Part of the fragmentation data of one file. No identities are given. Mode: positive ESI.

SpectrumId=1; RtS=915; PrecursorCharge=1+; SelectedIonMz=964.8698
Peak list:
• 73.915 : 64
• 262.729 : 84
• 337.772 : 66
• 535.288 : 89
• 537.249 : 80
• 619.613 : 78
• 964.859 : 100
$$$$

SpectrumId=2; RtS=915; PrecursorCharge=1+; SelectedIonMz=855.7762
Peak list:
• 60.283 : 13
• 60.321 : 14
• 127.393 : 18
• 129.693 : 17
• 135.729 : 19
• 236.291 : 18
• 453.977 : 20
• 855.775 : 100
$$$$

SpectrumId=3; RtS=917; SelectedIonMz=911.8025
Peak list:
• 131.037 : 6
• 186.013 : 7
• 201.967 : 8
• 494.105 : 8
• 605.546 : 12
• 627.528 : 10
• 641.555 : 10
• 666.231 : 9
• 676.946 : 8
• 911.803 : 100
$$$$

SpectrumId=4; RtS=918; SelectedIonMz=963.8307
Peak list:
• 152.844 : 14
• 158.086 : 13
• 181.015 : 12
• 193.792 : 15
• 258.878 : 13
• 319.826 : 15
• 488.564 : 17
• 839.757 : 18
• 963.830 : 100
$$$$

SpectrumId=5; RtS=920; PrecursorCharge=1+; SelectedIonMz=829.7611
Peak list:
• 61.976 : 17
• 76.932 : 17
• 79.059 : 20
• 81.946 : 16
• 111.966 : 17
• 213.121 : 19
• 217.951 : 22
• 301.038 : 18
• 483.701 : 22
• 573.340 : 21
• 829.753 : 100
$$$$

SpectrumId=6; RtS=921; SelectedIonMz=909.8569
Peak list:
• 82.910 : 10
• 400.789 : 11
• 474.326 : 10
• 484.834 : 11
• 579.323 : 11
• 579.517 : 21
• 580.528 : 18
• 606.549 : 43
• 607.556 : 100
• 608.559 : 74
• 609.571 : 40
• 610.570 : 35
• 625.962 : 10
• 635.584 : 20
• 636.590 : 20
$$$$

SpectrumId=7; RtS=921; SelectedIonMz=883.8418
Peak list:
• 215.750 : 36
• 238.138 : 28
• 355.787 : 30
• 419.393 : 33
• 580.537 : 39
• 581.537 : 100
• 582.539 : 65
• 617.451 : 35
• 649.593 : 30
$$$$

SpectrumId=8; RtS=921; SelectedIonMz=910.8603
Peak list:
• 313.179 : 65
• 607.553 : 100
• 608.556 : 83
• 690.323 : 71
• 853.665 : 74
$$$$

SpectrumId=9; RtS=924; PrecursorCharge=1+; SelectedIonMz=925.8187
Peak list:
• 70.969 : 26
• 235.092 : 33
• 546.828 : 36
• 773.090 : 42
• 925.807 : 100
$$$$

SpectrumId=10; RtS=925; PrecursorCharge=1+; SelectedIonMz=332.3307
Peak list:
• 51.941 : 3
• 57.983 : 3
• 91.054 : 4
• 149.059 : 23
• 332.329 : 100
$$$$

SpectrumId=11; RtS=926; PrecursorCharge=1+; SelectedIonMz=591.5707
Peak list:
• 57.070 : 71
• 115.848 : 75
• 128.051 : 65
• 334.670 : 100
• 368.846 : 82
• 503.810 : 88
• 548.580 : 85
• 585.756 : 93
$$$$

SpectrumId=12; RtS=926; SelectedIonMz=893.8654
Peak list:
• 79.068 : 51
• 164.028 : 65
• 268.879 : 62
• 389.216 : 78
• 461.361 : 61
• 593.579 : 100
• 643.287 : 85
• 688.328 : 69
• 789.574 : 74
$$$$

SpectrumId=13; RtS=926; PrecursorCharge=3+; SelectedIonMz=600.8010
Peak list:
• 182.116 : 10
• 183.458 : 10
• 255.289 : 14
• 275.341 : 14
• 299.210 : 14
• 404.847 : 100
• 536.570 : 16
• 1001.508 : 19
• 1219.925 : 18
$$$$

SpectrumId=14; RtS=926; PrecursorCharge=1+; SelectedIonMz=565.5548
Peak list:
• 57.034 : 74
• 57.070 : 100
• 71.085 : 95
• 85.101 : 95
• 384.921 : 55
$$$$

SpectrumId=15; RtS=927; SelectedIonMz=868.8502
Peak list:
• 85.101 : 75
• 206.205 : 40
• 214.796 : 40
• 236.971 : 45
• 354.316 : 47
• 567.555 : 71
• 593.578 : 63
• 594.574 : 100
$$$$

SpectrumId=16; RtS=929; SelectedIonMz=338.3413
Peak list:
• 131.929 : 3
• 142.947 : 100
• 269.759 : 3
• 338.339 : 11
$$$$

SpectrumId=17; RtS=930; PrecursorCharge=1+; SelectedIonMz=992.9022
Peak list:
• 153.843 : 71
• 201.785 : 75
• 269.908 : 72
• 425.320 : 70
• 436.128 : 95
• 529.059 : 90
• 647.626 : 100
• 803.328 : 81
$$$$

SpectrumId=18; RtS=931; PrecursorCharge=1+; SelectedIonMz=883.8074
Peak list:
• 63.911 : 12
• 197.243 : 15
• 293.213 : 16
• 429.379 : 18
• 619.934 : 20
• 756.063 : 20
• 883.810 : 100
$$$$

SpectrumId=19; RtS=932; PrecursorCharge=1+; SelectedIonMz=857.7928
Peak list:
• 110.019 : 14
• 177.000 : 16
• 206.228 : 15
• 266.744 : 17
• 267.096 : 15
• 745.283 : 16
• 857.795 : 100
$$$$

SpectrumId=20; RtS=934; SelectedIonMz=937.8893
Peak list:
• 88.994 : 30
• 99.935 : 42
• 222.940 : 39
• 222.962 : 36
• 232.876 : 41
• 298.348 : 48
• 533.538 : 51
• 579.524 : 56
• 581.538 : 52
• 634.581 : 75
• 635.583 : 100
• 636.590 : 90
• 663.618 : 86
• 664.617 : 86
• 841.132 : 49
$$$$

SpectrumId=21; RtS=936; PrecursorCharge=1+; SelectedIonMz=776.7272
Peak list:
• 62.876 : 15
• 65.756 : 18
• 67.702 : 17
• 67.857 : 15
• 76.035 : 20
• 115.704 : 20
• 369.350 : 100
• 374.646 : 24
$$$$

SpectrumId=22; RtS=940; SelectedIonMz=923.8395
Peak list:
• 144.031 : 6
• 627.516 : 9
• 650.610 : 15
• 659.825 : 8
• 923.837 : 100
$$$$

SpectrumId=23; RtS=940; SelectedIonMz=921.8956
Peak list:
• 85.960 : 37
• 89.087 : 40
• 162.990 : 38
• 225.150 : 46
• 263.172 : 41
• 647.617 : 100
• 715.344 : 59
• 894.866 : 58
$$$$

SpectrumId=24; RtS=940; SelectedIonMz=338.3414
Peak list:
• 50.902 : 3
• 120.984 : 4
• 142.948 : 100
• 338.341 : 18
$$$$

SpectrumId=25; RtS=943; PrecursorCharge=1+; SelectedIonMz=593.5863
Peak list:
• 71.086 : 84
• 218.174 : 71
• 244.305 : 72
• 305.197 : 71
• 462.964 : 77
• 593.585 : 100
$$$$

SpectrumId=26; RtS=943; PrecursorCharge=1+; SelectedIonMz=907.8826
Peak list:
• 89.929 : 80
• 140.947 : 89
• 155.970 : 79
• 409.484 : 100
$$$$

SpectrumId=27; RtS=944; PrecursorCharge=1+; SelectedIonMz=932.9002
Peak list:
• 256.760 : 96
• 387.094 : 79
• 496.651 : 98
• 513.880 : 78
• 603.924 : 100
$$$$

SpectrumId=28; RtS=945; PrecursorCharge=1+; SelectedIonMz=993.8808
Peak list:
• 147.859 : 6
• 297.210 : 8
• 547.800 : 8
• 892.990 : 8
• 993.875 : 100
$$$$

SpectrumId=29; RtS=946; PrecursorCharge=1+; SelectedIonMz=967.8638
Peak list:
• 76.370 : 14
• 89.496 : 14
• 107.009 : 14
• 112.795 : 15
• 121.576 : 16
• 205.080 : 16
• 236.317 : 15
• 967.858 : 100
$$$$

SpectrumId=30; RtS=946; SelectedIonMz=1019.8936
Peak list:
• 81.888 : 11
• 101.882 : 10
• 185.164 : 13
• 216.156 : 12
• 363.813 : 12
• 594.776 : 13
• 651.655 : 12
• 1019.895 : 100
$$$$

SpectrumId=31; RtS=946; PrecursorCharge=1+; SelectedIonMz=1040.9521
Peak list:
• 72.575 : 71
• 82.881 : 81
• 95.641 : 74
• 103.506 : 66
• 130.533 : 74
• 194.153 : 100
• 257.130 : 96
$$$$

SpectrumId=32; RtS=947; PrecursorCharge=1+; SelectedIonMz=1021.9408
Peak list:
• 71.029 : 59
• 150.110 : 92
• 303.200 : 80
• 622.109 : 98
• 647.076 : 93
• 677.716 : 90
• 1008.921 : 100
$$$$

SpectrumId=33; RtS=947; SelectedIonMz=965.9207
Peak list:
• 67.060 : 29
• 75.043 : 29
• 110.149 : 30
• 362.767 : 43
• 578.520 : 36
• 579.521 : 76
• 665.622 : 85
• 666.635 : 74
• 690.643 : 51
• 691.646 : 86
• 692.652 : 100
$$$$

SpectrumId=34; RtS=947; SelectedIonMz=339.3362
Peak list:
• 56.903 : 5
• 84.080 : 16
• 109.098 : 6
• 125.121 : 7
• 142.948 : 77
• 339.336 : 100
$$$$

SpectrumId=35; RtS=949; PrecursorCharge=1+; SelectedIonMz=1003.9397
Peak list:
• 114.878 : 77
• 287.282 : 83
• 333.699 : 85
• 345.089 : 82
• 562.003 : 97
• 932.876 : 100
$$$$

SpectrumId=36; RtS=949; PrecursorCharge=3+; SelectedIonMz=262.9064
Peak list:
• 58.625 : 2
• 62.075 : 2
• 64.936 : 2
• 73.560 : 2
• 75.470 : 2
• 142.948 : 20
• 164.929 : 100
• 201.887 : 2
• 244.896 : 20
• 262.905 : 4
• 328.471 : 2
• 457.667 : 3
• 680.567 : 2
$$$$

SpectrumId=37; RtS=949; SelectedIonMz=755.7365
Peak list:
• 53.040 : 14
• 68.092 : 19
• 136.120 : 22
• 312.805 : 20
• 369.349 : 27
• 370.354 : 100
• 371.358 : 63
• 382.783 : 18
• 524.517 : 23
• 590.416 : 23
$$$$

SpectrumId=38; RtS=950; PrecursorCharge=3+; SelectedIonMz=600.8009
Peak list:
• 125.846 : 7
• 163.693 : 8
• 318.141 : 12
• 329.631 : 12
• 351.282 : 11
• 386.838 : 13
• 404.844 : 100
• 410.732 : 11
• 416.025 : 13
• 559.346 : 12
• 769.469 : 14
• 843.518 : 14
$$$$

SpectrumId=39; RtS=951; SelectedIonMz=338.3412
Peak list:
• 59.060 : 4
• 88.882 : 4
• 91.018 : 4
• 142.948 : 100
• 231.187 : 5
• 269.168 : 5
• 321.313 : 5
• 332.412 : 4
• 338.340 : 19
$$$$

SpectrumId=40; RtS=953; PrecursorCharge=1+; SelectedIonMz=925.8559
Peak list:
• 304.145 : 10
• 345.886 : 9
• 496.975 : 9
• 498.081 : 9
• 573.110 : 9
• 632.108 : 11
• 849.452 : 9
• 925.853 : 100
$$$$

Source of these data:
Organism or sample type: Homo sapiens
MS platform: Thermo Q Exactive Orbitrap
Genotype: empty vector control
Strain: CWR22res
Material: prostate cancer cells
Extract: butanol-methanol 1:1
Sample: condition: CWR22res_EV; chromatography: Reversed phase; Acquity CSH C18 (100 x 2.1mm, 1.7um)
Project: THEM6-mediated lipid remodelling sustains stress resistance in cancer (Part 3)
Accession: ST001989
